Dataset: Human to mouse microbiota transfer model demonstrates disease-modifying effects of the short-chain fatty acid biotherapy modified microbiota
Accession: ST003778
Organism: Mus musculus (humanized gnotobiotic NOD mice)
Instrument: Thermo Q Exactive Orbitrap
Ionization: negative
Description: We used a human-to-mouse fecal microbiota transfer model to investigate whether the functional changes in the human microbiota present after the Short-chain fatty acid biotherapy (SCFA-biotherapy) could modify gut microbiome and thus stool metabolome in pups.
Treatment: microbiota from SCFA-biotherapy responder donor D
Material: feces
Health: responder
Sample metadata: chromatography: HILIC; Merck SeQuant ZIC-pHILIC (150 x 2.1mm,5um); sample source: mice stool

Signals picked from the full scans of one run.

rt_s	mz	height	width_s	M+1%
458	292.0829	2.8e6	9	-
458	260.1136	2.7e6	9	-
458	334.0931	2.7e6	6	-
458	227.0923	2.7e6	7	-
458	248.0924	2.7e6	7	-
458	357.1180	2.7e6	5	-
458	313.0922	2.7e6	8	-
458	394.1137	2.6e6	7	-
458	366.1185	2.6e6	5	-
458	466.2917	2.5e6	5	-
458	155.0348	2.4e6	11	-
458	377.0865	2.4e6	7	-
458	217.1080	2.4e6	13	-
458	180.0664	2.4e6	8	-
458	477.1979	2.4e6	8	-
458	351.2172	2.4e6	7	-
458	273.0979	2.4e6	8	-
458	336.1083	2.3e6	10	-
458	128.0173	2.3e6	5	-
458	327.2174	2.3e6	5	-
458	393.1668	2.2e6	5	-
458	123.0324	2.2e6	6	-
458	153.0668	2.2e6	6	-
458	389.1236	2.2e6	7	-
458	379.2119	2.2e6	5	-
458	265.1191	2.1e6	8	-
458	281.1389	2.1e6	8	-
458	131.0348	2.1e6	5	-
458	212.0924	2.0e6	11	-
458	126.0558	2.0e6	9	-
458	318.0654	1.9e6	7	-
458	276.0872	1.9e6	5	-
458	235.1180	1.9e6	12	-
458	215.0924	1.9e6	12	-
458	554.2815	1.8e6	7	-
458	237.0764	1.8e6	11	-
458	215.1032	1.7e6	8	-
458	157.0867	1.7e6	5	-
458	260.0926	1.7e6	8	-
458	304.0832	1.6e6	10	-
458	367.1014	1.6e6	10	-
458	87.0085	1.6e6	12	-
458	267.0870	1.6e6	8	-
458	324.1566	1.6e6	8	-
458	171.0661	1.6e6	10	-
458	365.0863	1.6e6	6	-
458	357.1914	1.5e6	7	-
458	218.0466	1.5e6	8	-
458	301.0922	1.5e6	9	-
458	380.1339	1.4e6	10	-
459	258.0980	3.4e6	5	-
459	295.0818	3.1e6	11	-
459	280.0591	3.1e6	5	-
459	182.0821	2.8e6	8	-
459	540.2545	2.8e6	6	-
459	192.0664	2.8e6	7	-
459	208.0613	2.7e6	13	-
459	367.2119	2.7e6	10	-
459	266.0666	2.7e6	8	-
459	216.0775	2.7e6	7	-
459	281.0660	2.7e6	8	-
459	128.0351	2.7e6	7	-
459	272.1611	2.6e6	6	-
459	244.0820	2.6e6	27	-
459	222.0770	2.6e6	14	-
459	167.0348	2.6e6	11	-
459	219.0871	2.6e6	7	-
459	159.0296	2.5e6	13	-
459	245.1140	2.4e6	11	-
459	393.1932	2.4e6	9	-
459	201.1137	2.3e6	8	-
459	213.0877	2.1e6	43	-
459	352.1033	2.1e6	9	-
459	162.0228	2.1e6	10	-
459	299.1489	2.1e6	5	-
459	165.0667	2.1e6	6	-
459	429.1981	2.0e6	9	-
459	297.0602	2.0e6	9	-
459	316.0824	1.9e6	5	-
459	418.1624	1.9e6	5	-
459	235.0717	1.9e6	12	-
459	138.0195	1.9e6	9	-
459	301.2016	1.7e6	6	-
459	349.0923	1.7e6	6	-
459	174.0227	1.6e6	10	-
459	305.0875	1.6e6	18	-
459	223.0715	1.6e6	9	-
459	350.0876	1.5e6	18	-
459	233.0449	1.5e6	10	-
459	259.1183	1.5e6	9	-
459	127.0763	1.4e6	9	-
459	147.0297	1.3e6	9	-
460	150.0972	3.4e6	7	-
460	213.0407	3.3e6	10	-
460	228.0507	3.1e6	10	-
460	256.0819	3.1e6	11	-
460	247.1185	3.0e6	13	-
460	339.1555	2.9e6	9	-
460	175.0609	2.9e6	11	-
460	255.0873	2.7e6	8	-
460	210.1257	2.7e6	7	-
460	343.1020	2.6e6	14	-
460	145.0504	2.6e6	16	-
460	289.1655	2.4e6	21	-
460	247.0823	2.4e6	14	-
460	261.0875	2.3e6	13	-
460	200.0562	2.3e6	10	-
460	197.0927	2.1e6	14	-
460	300.1082	2.0e6	8	-
460	207.0663	1.8e6	10	-
460	154.0507	1.7e6	14	-
460	197.0818	1.6e6	8	-
461	201.0404	3.4e6	6	-
461	413.1126	3.0e6	14	-
461	182.0458	2.9e6	9	-
461	450.2247	2.5e6	8	-
461	167.0460	2.5e6	8	-
461	96.0453	1.4e6	8	-
462	171.0296	3.3e6	15	-
462	222.0882	2.7e6	21	-
462	186.0227	2.7e6	11	-
462	241.0352	2.6e6	11	-
462	211.0719	2.6e6	17	-
462	328.1520	1.7e6	12	-
462	170.0458	1.7e6	11	-
462	196.0282	1.4e6	5	-
462	579.1337	1.4e6	24	-
462	282.1098	1.1e6	6	-
462	305.0686	1.0e6	4	-
463	168.0665	2.8e6	16	-
463	144.0663	1.6e6	17	-
463	276.0543	1.4e6	7	-
463	309.1452	1.4e6	13	-
463	249.0072	1.1e6	5	-
463	322.1409	1.1e6	72	-
463	232.1186	1.0e6	15	-
463	332.0441	1.0e6	9	-
464	220.0725	3.0e6	13	-
464	610.1474	1.4e6	15	-
464	178.0256	1.3e6	6	-
464	150.0557	1.3e6	9	-
464	230.1027	1.2e6	7	-
464	362.1356	1.0e6	6	-
465	329.0830	1.7e6	12	-
465	297.1448	1.2e6	9	-
465	366.1179	7.2e5	11	-
465	272.1134	7.1e5	6	-
466	212.0560	3.0e6	42	-
466	277.0712	2.9e6	15	-
466	124.9912	2.4e6	8	-
466	210.9916	2.2e6	9	-
466	168.0300	1.2e6	9	-
466	265.1073	1.1e6	10	-
466	281.1255	1.1e6	18	-
466	168.0121	7.4e5	9	-
466	373.1282	6.6e5	12	-
466	194.0125	5.3e5	14	-
466	134.0609	2.2e6	9	-
466	229.1076	1.3e6	14	-
466	228.0333	7.3e5	29	-
467	166.0142	1.8e6	11	-
467	274.0748	9.0e5	11	-
467	326.1236	8.2e5	31	-
468	318.1094	2.6e6	19	-
468	249.0876	1.7e6	15	-
468	245.0584	1.4e6	13	-
468	188.0561	1.3e6	18	-
468	396.1288	8.2e5	15	-
468	204.0774	7.8e5	14	-
468	459.1281	7.4e5	8	-
468	191.0823	6.5e5	21	-
469	491.1244	3.2e6	13	26
469	256.0936	8.0e5	19	-
469	226.0175	6.9e5	19	-
469	317.1352	4.6e5	10	-
469	261.0616	3.6e5	5	-
470	229.0824	1.8e6	22	-
470	227.0925	5.1e5	10	-
470	246.0981	4.1e5	5	-
471	181.0686	1.4e6	19	-
471	247.0278	9.4e5	43	-
471	137.0353	7.1e5	17	-
471	403.1488	5.7e5	18	-
471	193.0599	3.7e5	13	-
472	509.2345	6.3e5	17	-
472	475.1811	5.2e5	7	-
473	187.0375	1.6e6	10	-
473	165.0364	1.1e6	13	-
473	218.0664	7.5e5	16	-
473	232.0721	7.1e5	14	-
473	168.0774	5.5e5	8	-
474	254.1143	1.1e6	25	-
474	203.0348	1.1e6	13	-
474	293.1754	1.0e6	103	-
474	555.1407	8.3e5	12	-
474	377.2168	6.6e5	29	-
474	298.1289	6.5e5	12	-
475	129.0555	2.6e6	15	-
475	189.0552	1.4e6	13	-
475	153.0303	1.0e6	16	-
